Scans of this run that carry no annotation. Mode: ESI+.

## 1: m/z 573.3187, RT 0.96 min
105.0317:6 125.0556:15 188.0680:8 205.1021:10 229.0832:7 230.0836:5 239.0738:4 243.1722:27 244.1768:5 247.1343:6 259.0989:14 260.0497:5 313.1447:4 327.1575:39 328.1624:11 329.1443:6 345.2432:54 346.2464:20 349.1417:100 350.1470:8 361.0652:7 379.0703:10

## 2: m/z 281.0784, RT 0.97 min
120.0792:3 132.0818:3 136.0612:15 144.9795:4 146.0585:3 154.0247:3 156.0103:3 162.0336:4 162.0529:3 170.0787:3 178.0759:3 181.0940:3 217.1208:4 220.0280:5 220.1184:3 222.9956:3 230.0750:3 245.0641:3 252.9993:3 263.2355:8 277.0651:5 281.0794:100

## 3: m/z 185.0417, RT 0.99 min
92.9983:11 97.9689:20 118.9685:13 129.0662:11 131.0522:10 131.9729:21 137.0365:16 141.0664:11 142.9611:11 144.0823:11 147.0118:12 147.0366:14 152.0342:20 156.1503:14 157.0992:10 160.9776:9 161.0335:40 161.9738:12 165.0271:12 170.0493:17 181.9525:13 185.0419:100

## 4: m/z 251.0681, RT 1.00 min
87.0067:2 105.0356:3 136.0570:2 162.9814:2 163.0259:2 165.0481:2 174.9662:2 177.0512:2 188.0721:2 192.0768:2 193.0964:3 202.0087:2 205.0929:2 222.9879:2 229.0804:2 233.0873:2 234.1204:2 235.9904:2 239.0529:2 247.0669:2 248.9930:2 251.0683:100

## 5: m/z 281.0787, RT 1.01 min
82.9784:4 84.0665:4 85.0289:3 97.1034:4 99.0470:5 159.0052:6 159.0436:4 165.0669:5 178.9847:3 182.0787:3 191.0255:3 201.0648:4 229.0669:4 236.1364:3 241.1131:4 253.0152:3 263.1137:4 278.0191:5 279.0745:4 279.0925:3 279.1397:3 281.0780:100

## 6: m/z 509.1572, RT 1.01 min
177.0534:4 183.0640:6 225.0740:19 251.0683:52 252.0740:8 269.0785:10 281.0793:100 282.0824:20 283.0831:5 299.0903:20 300.0923:9

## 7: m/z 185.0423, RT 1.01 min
85.0628:8 86.0930:16 95.0504:9 97.9659:9 125.9858:9 134.9615:8 138.8422:8 141.9579:9 143.0245:11 144.0798:7 146.0546:8 157.0260:11 160.9714:8 161.0349:7 161.9705:7 163.9580:7 169.0041:8 170.0409:20 179.0493:8 180.0185:8 182.0509:13 185.0411:100

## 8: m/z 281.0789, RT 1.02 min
83.0816:3 106.0389:2 119.0732:3 120.0795:6 129.0208:3 129.0524:2 132.1536:2 136.0748:5 147.0426:4 161.0594:3 171.0015:2 177.0627:4 220.1178:2 221.0929:4 223.0290:2 231.0893:5 234.0901:3 234.1187:2 235.1615:4 267.0076:2 271.1147:2 281.0782:100

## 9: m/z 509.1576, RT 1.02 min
185.0462:4 225.0772:15 251.0682:48 252.0734:10 269.0781:6 281.0777:100 282.0837:13 299.0919:13 300.0945:5

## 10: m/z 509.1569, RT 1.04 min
185.0422:5 225.0772:5 229.0878:5 251.0677:50 252.0737:9 261.1031:3 269.0794:10 281.0780:100 282.0820:21 299.0868:19

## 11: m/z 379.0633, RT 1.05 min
119.0501:5 147.0430:53 191.0335:5 202.0876:13 216.0251:6 218.1190:14 220.0953:11 230.0840:6 233.0275:44 234.0387:5 250.1534:5 251.0695:5 257.0773:7 260.1070:6 271.1018:7 313.1458:41 314.1463:11 360.2364:6 361.0582:12 377.1035:5 377.1396:20 379.0685:100

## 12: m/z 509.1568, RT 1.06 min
251.0680:42 252.0716:7 269.0803:8 281.0781:100 282.0820:18 283.0874:5 299.0883:15 345.2386:5 349.1317:4

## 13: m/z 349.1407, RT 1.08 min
87.0998:6 105.0322:7 120.0838:11 121.0274:17 122.0307:7 123.0542:5 127.0382:7 129.1016:7 145.0493:7 147.0436:7 157.1057:4 169.0426:5 186.0900:7 186.1147:4 186.1992:5 188.0404:6 190.0852:20 191.0135:5 219.1357:9 229.0873:7 347.1313:42 349.1410:100

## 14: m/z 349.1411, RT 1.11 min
86.0972:9 105.0344:8 108.0878:5 110.0857:5 121.0289:9 141.0501:5 145.0481:5 145.1029:6 160.0765:4 188.0999:6 190.0850:30 191.0938:5 219.1431:4 230.0941:5 242.1856:5 259.0933:6 262.0999:5 285.1360:8 287.1083:5 331.1839:5 347.1302:47 349.1410:100

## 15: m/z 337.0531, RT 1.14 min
105.0322:5 119.0471:2 136.0732:1 147.0443:15 148.0409:1 155.0816:1 173.0813:1 174.1178:1 175.1027:1 176.0726:4 191.0599:1 192.1186:1 197.0134:1 207.0637:1 211.0606:1 215.0124:2 301.1200:1 307.1261:1 318.1304:1 319.0390:4 320.0495:2 337.0547:100

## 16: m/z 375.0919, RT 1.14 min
86.0958:10 105.0364:3 127.0383:100 128.0394:5 135.0438:5 145.0287:3 145.0522:5 147.0440:57 148.0475:4 163.0387:12 164.0380:4 169.0250:6 195.0297:3 195.1035:3 229.0867:3 233.0281:8 246.1421:3 289.0521:8 331.0963:4 373.1131:8 373.1745:5 375.0910:21

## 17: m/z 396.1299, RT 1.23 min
175.0628:9 189.0762:9 190.0859:18 216.1014:5 232.0973:15 234.0765:30 234.1123:100 235.1142:15 308.1697:5 394.1576:7 394.2050:8

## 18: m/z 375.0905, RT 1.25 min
86.0959:11 127.0399:6 132.1063:3 147.0443:54 163.0384:5 164.0415:3 177.0531:4 188.0711:4 189.1162:3 195.0369:3 203.0542:4 216.0975:3 227.0503:4 227.1709:3 233.0298:3 245.0668:5 271.0429:6 289.0521:56 331.1058:3 373.1116:21 373.1924:3 375.0892:100

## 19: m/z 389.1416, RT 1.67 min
81.0317:3 85.0280:5 86.0953:6 122.0242:6 140.0315:4 145.0293:8 147.0440:4 161.1310:3 175.0352:6 175.1082:3 177.0537:30 207.0636:17 207.1379:12 266.0669:4 267.0704:3 285.0967:4 303.1043:85 304.1086:8 349.1411:3 387.1122:3 387.1573:8 389.1438:100

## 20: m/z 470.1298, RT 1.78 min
85.0266:4 105.0176:3 121.0276:7 160.0747:10 176.0688:8 191.1186:4 202.0891:3 207.0526:31 211.1485:4 222.0763:100 223.0814:12 229.0836:7 234.0766:5 288.1267:9 289.0538:18 384.1294:4 467.1859:30 468.1894:18 470.1319:18

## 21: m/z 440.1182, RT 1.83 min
177.0432:12 192.0656:100 193.0508:18 216.1031:6 219.0671:4 258.1133:5 276.1225:7 438.1791:15

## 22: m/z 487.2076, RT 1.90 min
121.0258:5 127.0352:5 144.0795:3 147.0426:5 160.0761:13 161.0779:5 162.0923:3 175.0372:3 205.0512:3 207.0625:3 219.1760:3 223.0983:3 229.0498:5 229.0857:10 239.1258:3 248.1072:3 259.0982:36 260.0977:6 280.0966:10 485.1626:5 485.2008:9 487.2094:100

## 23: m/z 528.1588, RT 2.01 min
127.0371:7 175.0390:28 177.0555:12 187.0385:5 188.0720:11 203.0714:28 204.0748:7 207.0535:10 222.0756:77 223.0755:15 229.0858:8 245.0804:100 246.0826:32 247.0919:7 267.1019:9 366.0997:19 407.1332:7 441.1378:8 525.1626:8 525.2252:11 526.2122:10 528.1558:51

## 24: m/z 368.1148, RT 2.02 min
124.0389:15 147.0445:6 159.0808:3 175.0373:15 176.0411:3 177.0544:5 187.0379:6 203.0699:100 204.0725:16 207.0646:12 245.0832:7 351.1095:4 366.2838:4 368.1115:6

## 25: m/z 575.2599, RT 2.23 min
121.0282:28 128.0697:8 160.0757:31 161.0776:9 175.0377:10 177.0538:7 191.1184:10 205.1344:8 207.0663:21 223.0958:25 245.0786:10 283.0611:7 313.0730:10 345.2399:7 349.1387:23 364.1548:7 367.1378:8 407.1308:7 415.1064:7 433.1107:9 573.2447:67 575.2603:100

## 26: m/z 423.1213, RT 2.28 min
134.0604:4 162.0218:5 162.0544:10 167.0697:5 175.0386:17 176.0707:100 177.0739:10 179.0479:17 187.0394:12 203.0703:100 204.0731:12 245.0816:20 246.0848:4 261.1244:16 379.0986:9 423.1188:45

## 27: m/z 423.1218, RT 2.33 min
167.0700:9 175.0380:17 176.0707:38 179.0483:11 187.0387:9 203.0701:100 204.0732:9 245.0816:17 379.1004:3 423.1195:34

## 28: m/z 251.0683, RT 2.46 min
81.0363:9 81.0647:8 95.0812:9 98.9750:8 123.0433:10 128.0635:18 143.0888:8 145.1022:9 149.0584:9 163.0660:8 168.0967:11 174.0636:13 175.0767:11 176.0594:12 177.0576:13 182.1157:8 200.0829:13 204.1161:9 204.1408:11 215.1085:13 234.1570:9 251.0712:100

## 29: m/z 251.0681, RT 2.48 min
83.0479:12 85.0646:10 128.0635:9 131.0847:11 134.0639:14 142.0664:13 156.0910:11 161.1277:10 163.0659:10 182.1199:17 189.1701:13 195.0643:17 197.0709:10 204.0440:11 210.1541:10 215.1071:15 221.1266:10 233.1146:20 235.0987:10 240.0862:10 245.0052:13 251.0680:100

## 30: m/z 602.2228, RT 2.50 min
125.0563:8 147.0430:5 160.0741:6 189.0770:7 190.0862:26 195.1395:7 207.0675:11 216.1044:9 229.0870:8 232.0958:27 234.1117:100 235.1174:26 243.1708:8 327.1576:13 329.0417:8 345.2381:13 349.1418:14 396.1607:15 599.2402:6 599.2990:10 600.2022:26 602.2252:83

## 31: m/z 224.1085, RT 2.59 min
79.0532:3 95.0487:4 105.0325:57 106.0374:6 106.0632:9 107.0705:3 116.0452:4 121.0271:9 121.0638:100 122.0657:10 134.0596:93 135.0628:17 151.0764:5 152.1081:11 163.0378:4 207.1367:3 224.1079:33

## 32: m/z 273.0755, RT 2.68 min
81.0711:14 85.0275:14 90.9756:19 103.0447:13 110.1059:14 115.0550:29 127.0371:17 131.0496:16 144.0815:29 145.0840:16 153.0168:100 161.1311:29 174.0546:17 201.0090:18 202.0832:62 203.0848:14 224.1040:23 226.0872:31 229.0875:31 256.1336:27 271.0529:18 273.0731:82

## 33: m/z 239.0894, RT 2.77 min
77.0405:4 83.0473:2 95.0832:2 108.1038:1 109.1041:3 110.1015:3 135.1172:2 137.0560:3 166.0227:2 175.0407:3 176.1538:3 192.0702:2 203.1063:2 203.1461:2 219.1781:3 221.0667:4 239.0900:100

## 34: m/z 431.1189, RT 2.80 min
137.0610:3 141.0541:5 165.0544:17 167.0810:7 183.0650:100 184.0679:11 431.1235:4

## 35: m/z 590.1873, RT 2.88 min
105.0335:3 119.0478:5 147.0441:5 175.0396:9 177.0545:8 207.0631:61 208.0651:8 220.0970:6 222.0764:100 223.0802:13 224.1065:4 287.0592:5 299.0882:9 315.0550:6 369.1158:5 384.1277:8 587.2950:3 588.2073:3 588.2455:3 590.1893:58

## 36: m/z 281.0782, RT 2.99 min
93.0708:9 97.0640:10 161.0650:11 163.0361:8 165.0495:23 175.0368:10 177.0164:10 185.0142:14 189.0529:24 192.0393:9 195.0243:12 198.1318:11 207.0629:69 208.0702:9 212.0692:8 228.0619:14 245.2189:10 247.1761:10 256.0568:11 263.0568:11 279.1558:9 281.0809:100

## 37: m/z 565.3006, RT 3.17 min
159.1185:6 175.0369:7 177.0551:13 189.0558:6 198.0915:7 207.0660:21 208.0682:6 224.1073:9 226.0849:10 241.1178:5 242.1143:5 243.0970:9 256.1329:100 257.1383:17 261.1172:7 274.1435:12 303.0753:6 318.0976:10 320.1882:6 409.2396:5 427.2454:9 445.2606:11

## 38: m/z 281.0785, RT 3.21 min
99.1118:18 110.0680:14 115.0737:15 160.0779:17 173.0863:19 176.0300:15 182.0839:18 185.0892:17 186.1186:20 187.0776:16 201.1326:20 206.0887:17 221.0735:17 221.1338:18 228.1342:15 235.1412:18 256.0681:18 260.0838:18 263.0992:19 267.9428:22 271.0368:24 281.0823:100

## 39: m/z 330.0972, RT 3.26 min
215.0589:2 240.0678:4 241.0714:2 242.0464:2 243.0565:2 258.0792:3 268.0597:3 269.0631:3 272.0545:9 272.1013:4 285.0616:2 286.0705:6 286.1143:3 297.0649:6 298.1216:2 300.0515:24 301.0522:3 314.0639:14 315.0730:59 316.0776:7 328.1631:10 330.0979:100

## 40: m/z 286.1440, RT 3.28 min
145.0272:4 157.0873:4 182.0677:5 185.0960:4 186.0916:4 194.1049:4 210.0877:14 213.0772:5 214.0775:5 216.0444:5 229.0923:7 230.0912:6 231.0704:5 238.0855:9 252.1062:13 253.1109:13 256.0963:4 266.0768:4 268.1315:26 269.1470:5 284.0865:4 286.1453:100

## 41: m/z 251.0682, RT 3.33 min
122.0273:7 123.0786:6 125.0671:5 128.0431:6 130.0777:11 133.0237:5 135.0789:8 139.1074:7 145.1032:6 157.0693:5 161.0143:8 190.0640:14 195.0663:12 199.1130:6 211.0959:7 215.1041:6 222.0000:6 223.1026:6 228.0316:7 232.1830:6 238.0683:7 251.0676:100

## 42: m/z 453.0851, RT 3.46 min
175.0384:10 187.0393:11 203.0701:100 204.0734:15 245.0808:31 246.0833:4 288.0883:3

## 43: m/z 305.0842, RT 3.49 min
99.0436:7 103.0208:6 131.0489:14 159.0435:6 173.0582:5 175.0394:7 187.0384:8 189.0542:43 190.0607:7 199.0386:3 201.0561:14 203.0709:6 213.0544:4 235.0415:9 243.1023:100 244.1066:20 253.0842:3 255.1021:5 276.1176:4 287.0700:10 305.0849:4

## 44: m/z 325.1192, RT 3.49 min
134.0595:16 165.0704:7 183.0798:6 205.0643:9 211.0749:7 233.0591:9 237.0942:6 239.0703:20 241.0487:17 244.1082:8 249.0548:7 250.0628:7 255.0645:9 265.0839:100 266.0853:6 271.0954:9 285.1129:21 293.0790:11 297.1131:12 307.0986:16 308.0995:8 325.1230:70

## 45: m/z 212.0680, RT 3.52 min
96.9956:14 101.0603:13 110.1009:10 112.9670:13 117.0672:15 133.0970:11 149.1268:12 155.0859:12 167.0811:11 170.0738:13 171.0847:11 175.1164:15 178.0804:11 188.0441:9 189.0536:13 193.1261:10 196.0732:10 197.0587:11 197.0739:14 198.0927:15 200.0699:11 212.0689:100

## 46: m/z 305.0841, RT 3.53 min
103.0213:25 109.0292:15 111.0798:18 117.0676:18 121.0987:17 128.0625:20 137.0587:34 143.0668:16 160.9888:20 175.0375:25 189.0524:32 197.9865:14 201.0506:21 204.1023:20 213.0576:20 215.0676:18 215.1259:20 230.1092:15 243.1022:100 245.0462:17 245.0796:36 285.1671:19

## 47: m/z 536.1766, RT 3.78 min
130.0645:11 165.0679:5 175.0371:4 212.0714:7 227.0954:10 233.1087:6 242.1174:100 243.1199:14 259.0965:19 270.1122:24 271.1154:5 273.0607:12 281.0797:9 288.0891:23 288.1244:61 289.1309:16 290.1301:60 291.1303:5 299.0913:4 453.1695:5 534.2017:8 534.2437:5

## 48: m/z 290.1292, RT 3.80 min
117.0564:4 130.0649:66 142.0632:7 144.0415:4 161.0714:13 165.0529:4 173.0657:5 186.0958:8 200.1089:9 201.1075:5 203.0708:4 206.0942:5 212.1210:4 230.0430:9 232.0997:4 233.1086:27 234.1117:4 245.0771:16 273.0656:11 280.0655:4 288.0879:10 290.1302:100

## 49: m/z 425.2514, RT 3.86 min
117.0674:8 134.0621:10 163.0430:6 181.0881:6 185.1138:21 193.0507:8 201.0885:8 202.1335:6 216.0950:6 220.1263:7 225.1608:6 239.0566:7 245.0696:13 267.0655:10 275.9221:7 280.1859:8 294.2435:6 306.0667:7 379.2538:11 423.1183:7 423.2332:40 425.2480:100

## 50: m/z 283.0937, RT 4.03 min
168.0835:6 180.0807:13 181.0881:29 183.1053:11 194.0939:3 196.1121:100 197.1145:12 198.1245:5 203.0322:3 210.0940:4 210.1262:11 212.1066:5 226.1225:12 253.0673:3 264.1064:5 266.1544:9 281.0744:3 283.0942:85

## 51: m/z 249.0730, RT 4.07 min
90.0586:7 97.0663:6 109.0269:4 113.0602:6 121.0672:5 123.0405:4 131.0466:3 138.0551:6 144.0553:6 145.0496:5 158.0507:6 160.0732:8 162.1128:8 187.0997:5 188.0670:4 191.0623:4 191.1044:5 213.1108:4 224.0446:4 231.1819:5 234.1418:5 249.0749:100

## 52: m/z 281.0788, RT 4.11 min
115.0553:8 144.0965:8 145.0512:7 159.0740:12 170.0956:12 187.0738:11 187.1171:14 189.0746:7 191.0256:8 196.0944:9 197.0834:7 203.1125:9 203.1780:14 215.1104:21 220.0965:8 227.9880:8 250.1098:11 252.0998:8 258.1457:8 262.1460:13 264.1420:12 281.0819:100

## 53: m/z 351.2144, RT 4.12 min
113.0613:2 143.0826:2 173.1227:2 183.0805:1 202.1662:2 207.0989:2 222.0844:2 264.8235:1 272.1229:2 275.2025:2 281.1265:2 290.2024:3 291.2126:1 292.2267:2 293.1104:1 305.1508:2 306.0664:2 314.1530:2 315.2130:2 349.1437:19 349.1932:2 351.2149:100

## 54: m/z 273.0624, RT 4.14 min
156.0461:3 170.0646:1 174.0545:1 184.0387:6 185.0461:2 188.0438:1 188.0689:1 199.0614:2 201.0385:2 202.0496:6 203.0548:1 212.0353:3 216.0633:9 217.0731:4 227.0527:2 230.0444:10 231.0476:2 239.0580:2 244.0587:4 245.0654:8 256.1328:2 273.0628:100

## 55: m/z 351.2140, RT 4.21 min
119.0509:1 141.0934:1 156.0498:1 162.0704:1 173.0538:2 197.0385:1 219.1380:1 222.0605:1 231.1444:1 239.1542:1 244.1000:1 269.0874:1 274.0551:1 277.1433:2 292.2261:2 294.2437:1 298.1446:1 299.1347:1 315.1117:1 349.1417:19 349.1999:7 351.2148:100

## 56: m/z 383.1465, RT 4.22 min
121.0269:12 123.0585:6 134.0596:10 141.0672:17 161.1275:6 163.0779:8 197.0872:11 206.0954:8 221.0890:10 243.1057:8 247.0721:7 257.0797:13 267.0547:7 291.1921:8 313.1412:62 314.1459:13 365.2284:9 372.0887:7 381.0948:42 381.1967:13 381.2279:16 383.1421:100

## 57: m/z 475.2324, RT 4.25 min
134.0624:14 145.1018:9 159.0779:10 161.0582:10 183.1180:12 185.0962:8 189.0538:13 195.1150:13 197.0968:9 200.0687:14 217.1197:59 229.0868:22 243.1096:10 279.1375:8 309.1843:15 353.1757:15 371.1866:26 415.2137:100 416.2155:42 417.2166:10 458.2318:14 475.2354:71

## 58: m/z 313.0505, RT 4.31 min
83.0832:5 95.0089:4 142.9811:5 143.0844:7 145.0587:4 149.0624:4 167.1065:5 175.0413:7 199.1526:5 207.0241:4 215.0678:4 228.0655:4 240.0448:7 243.0101:18 244.0098:9 257.0872:5 258.0752:4 264.0794:4 266.0479:4 283.0337:4 295.2286:4 313.0491:100

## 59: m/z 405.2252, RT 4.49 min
83.0508:4 97.0636:3 112.9900:6 135.0452:9 161.1329:5 200.1071:9 201.1085:4 205.0857:3 216.0063:3 223.0631:4 241.0695:5 263.0729:4 266.0794:3 274.1509:5 287.1418:5 334.1205:6 335.1341:5 357.1432:3 371.1702:4 385.2881:3 403.2062:13 405.2247:100

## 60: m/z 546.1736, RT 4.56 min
131.0483:4 168.0821:3 203.0615:3 219.0663:4 245.0745:6 259.0466:12 260.0513:4 267.0648:17 268.0677:6 285.0758:6 287.0408:25 288.0469:7 288.0927:4 292.0943:4 301.1033:10 302.0659:100 302.0994:59 303.0711:13 303.1029:15 543.1670:5 544.1577:3 544.1916:4

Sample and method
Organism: Citrus sinensis
Acquired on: maXis 4G
Preparation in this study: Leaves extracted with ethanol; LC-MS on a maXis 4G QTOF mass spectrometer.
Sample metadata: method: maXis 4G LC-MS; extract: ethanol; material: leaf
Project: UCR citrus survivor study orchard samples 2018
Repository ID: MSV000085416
